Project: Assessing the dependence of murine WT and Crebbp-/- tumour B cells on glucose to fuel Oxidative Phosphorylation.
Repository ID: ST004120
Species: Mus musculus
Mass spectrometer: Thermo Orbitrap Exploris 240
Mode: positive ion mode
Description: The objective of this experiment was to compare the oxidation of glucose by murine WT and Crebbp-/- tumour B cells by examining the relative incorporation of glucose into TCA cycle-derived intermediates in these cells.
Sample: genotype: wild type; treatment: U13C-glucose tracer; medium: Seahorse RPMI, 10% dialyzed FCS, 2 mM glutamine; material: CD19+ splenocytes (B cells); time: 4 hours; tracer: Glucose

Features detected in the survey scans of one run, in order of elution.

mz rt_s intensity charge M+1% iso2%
712.154 445 3.6e5 1 29 -
751.095 445 3.5e5 1 17 21
518.093 445 3.4e5 - - -
648.063 445 3.3e5 1 29 26
876.110 445 2.6e5 1 28 47
697.101 445 1.8e5 1 56 -
127.021 445 1.5e5 - - -
637.072 445 1.4e5 1 52 -
893.137 445 6.9e4 - - -
751.130 445 5.9e4 - - -
133.063 445 5.8e4 - - -
175.133 445 5.3e4 - - -
112.076 445 5.2e4 - - -
252.036 445 4.7e4 - - -
376.051 446 1.0e6 1 7 14
164.143 446 4.5e5 - - -
768.122 446 1.9e5 - - -
413.998 446 1.5e5 - - -
585.555 446 1.3e5 2 53 -
811.159 446 1.1e5 1 63 -
632.125 446 1.0e5 - - -
762.087 446 9.8e4 - - -
127.019 446 9.6e4 - - -
830.629 446 6.8e4 - - -
768.623 446 6.7e4 - - -
457.532 446 6.4e4 - - -
89.071 446 6.0e4 - - -
229.085 446 5.6e4 - - -
520.040 446 5.4e4 - - -
212.071 446 5.4e4 - - -
212.117 446 5.3e4 - - -
154.044 446 5.1e4 - - -
688.622 446 4.9e4 - - -
507.110 447 1.3e5 - - -
699.579 447 1.3e5 2 44 -
270.010 447 1.2e5 - - -
212.109 447 9.7e4 - - -
710.570 447 8.7e4 1 63 -
393.078 447 7.3e4 - - -
212.112 447 7.1e4 - - -
835.585 447 7.1e4 - - -
708.092 447 6.4e4 - - -
688.589 447 6.2e4 - - -
175.108 447 6.0e4 - - -
174.087 447 5.6e4 - - -
396.023 447 4.8e4 - - -
168.113 447 4.5e4 - - -
604.130 447 4.5e4 - - -
492.238 447 4.4e4 - - -
110.060 447 4.3e4 - - -
85.076 448 4.3e5 - - -
103.087 448 3.8e5 - - -
171.149 448 3.3e5 - - -
691.100 448 1.2e5 1 70 -
101.071 448 1.2e5 - - -
525.043 448 1.1e5 - - -
400.029 448 1.0e5 - - -
714.150 448 9.1e4 - - -
114.055 448 8.0e4 - - -
524.051 448 7.9e4 - - -
648.564 448 5.8e4 - - -
795.060 448 5.6e4 - - -
816.114 448 5.4e4 - - -
213.185 448 5.1e4 - - -
226.994 448 5.0e4 - - -
514.276 448 4.9e4 - - -
284.107 448 4.6e4 - - -
388.034 448 4.5e4 - - -
398.033 449 6.1e5 - - -
261.120 449 5.2e5 - - -
587.139 449 4.3e5 1 19 17
753.606 449 8.9e4 1 51 -
479.115 449 5.4e4 - - -
104.107 449 5.2e4 - - -
430.073 449 4.9e4 - - -
859.151 450 3.0e5 1 41 -
462.125 450 2.6e5 - - -
362.084 450 1.3e5 - - -
469.198 450 1.2e5 - - -
671.629 450 1.0e5 1 42 -
273.019 450 9.7e4 - - -
182.085 450 8.5e4 - - -
202.107 450 5.2e4 - - -
316.285 450 4.4e4 - - -
563.076 450 4.3e4 - - -
90.055 450 8.2e5 1 5 5
93.065 450 7.2e5 - - -
148.004 450 4.5e5 - - -
204.995 450 8.0e4 - - -
179.064 450 4.9e4 - - -
736.133 450 4.8e4 - - -
609.122 451 2.7e5 1 19 -
524.135 451 8.1e4 - - -
330.010 451 7.0e4 - - -
245.107 451 6.3e4 - - -
545.030 451 6.2e4 - - -
484.107 452 7.0e5 1 10 13
230.096 452 5.1e5 1 8 -
203.081 452 2.8e5 - - -
280.092 452 2.0e5 - - -
359.092 452 1.9e5 - - -
336.088 452 1.1e5 - - -
500.072 452 9.0e4 - - -
481.098 452 7.8e4 - - -
589.651 452 7.7e4 - - -
302.139 452 6.5e4 - - -
252.049 452 6.1e4 - - -
251.103 452 5.4e4 - - -
631.103 452 5.3e4 - - -
184.073 452 5.1e4 - - -
491.180 452 4.9e4 - - -
652.158 452 4.8e4 - - -
758.222 452 4.6e4 - - -
133.080 453 7.8e5 1 11 -
156.077 453 7.3e5 - - -
343.164 453 3.0e5 - - -
133.074 453 2.2e5 - - -
441.184 453 9.5e4 - - -
695.195 453 8.9e4 - - -
295.001 453 8.0e4 - - -
313.047 453 5.9e4 - - -
820.209 453 5.7e4 - - -
350.053 453 5.5e4 - - -
246.022 453 5.5e4 - - -
212.120 453 4.5e4 - - -
271.227 453 4.5e4 - - -
527.143 454 8.8e4 2 52 -
123.100 454 5.2e4 - - -
192.138 455 2.3e5 - - -
464.636 455 8.4e4 - - -
170.058 455 7.5e4 - - -
212.143 455 5.6e4 - - -
438.179 455 4.6e4 - - -
169.986 456 2.7e5 - - -
381.074 456 1.7e5 - - -
506.088 456 1.2e5 - - -
157.080 456 7.4e4 - - -
587.249 456 4.5e4 - - -
405.173 456 4.3e4 - - -
570.180 457 4.7e5 1 18 12
129.066 457 1.8e5 - - -
397.184 457 6.8e4 - - -
397.039 457 4.8e4 - - -
139.050 457 4.7e4 - - -
446.169 458 3.7e5 - - -
592.162 458 8.2e4 - - -
507.672 458 6.2e4 2 55 -
228.232 458 4.5e4 - - -
185.117 458 4.4e4 - - -
110.071 459 7.7e4 - - -
462.143 459 5.0e4 - - -
226.159 459 4.5e4 - - -
266.139 459 4.4e4 - - -
156.077 460 8.7e5 - - -
291.069 460 1.3e5 - - -
616.288 460 8.5e4 - - -
212.034 460 8.4e4 - - -
252.049 460 8.3e4 - - -
106.086 461 2.8e5 - - -
511.733 461 1.2e5 - - -
856.041 461 6.7e4 - - -
855.741 461 6.5e4 2 92 -
234.069 461 5.9e4 - - -
406.691 461 5.3e4 - - -
217.130 462 5.0e5 1 12 -
110.027 462 2.7e5 - - -
339.621 462 2.7e5 - - -
166.975 462 8.7e4 - - -
235.077 462 5.6e4 - - -
335.158 462 4.5e4 - - -
275.091 463 9.5e4 - - -
502.728 463 9.0e4 - - -
256.059 463 8.0e4 - - -
467.147 463 6.4e4 - - -
413.120 463 4.5e4 - - -
274.057 464 7.0e4 - - -
152.093 465 8.9e5 - - -
189.123 465 1.6e5 - - -
290.035 465 6.8e4 - - -
445.666 466 8.0e4 - - -
550.709 466 7.6e4 2 64 -
512.235 466 5.5e4 - - -
296.052 466 5.0e4 - - -
447.692 466 6.9e4 - - -
85.076 466 4.8e4 - - -
203.081 467 2.5e5 - - -
147.072 467 2.5e5 - - -
396.111 467 8.6e4 - - -
340.123 467 8.2e4 - - -
262.144 467 6.7e4 - - -
286.238 467 6.2e4 - - -
147.101 467 5.4e4 - - -
191.040 468 4.3e5 - - -
402.128 468 3.1e5 1 14 -
185.032 468 2.0e5 - - -
855.841 468 1.1e5 - - -
416.028 468 9.3e4 - - -
591.235 468 9.2e4 - - -
423.647 468 8.9e4 - - -
188.092 468 8.4e4 - - -
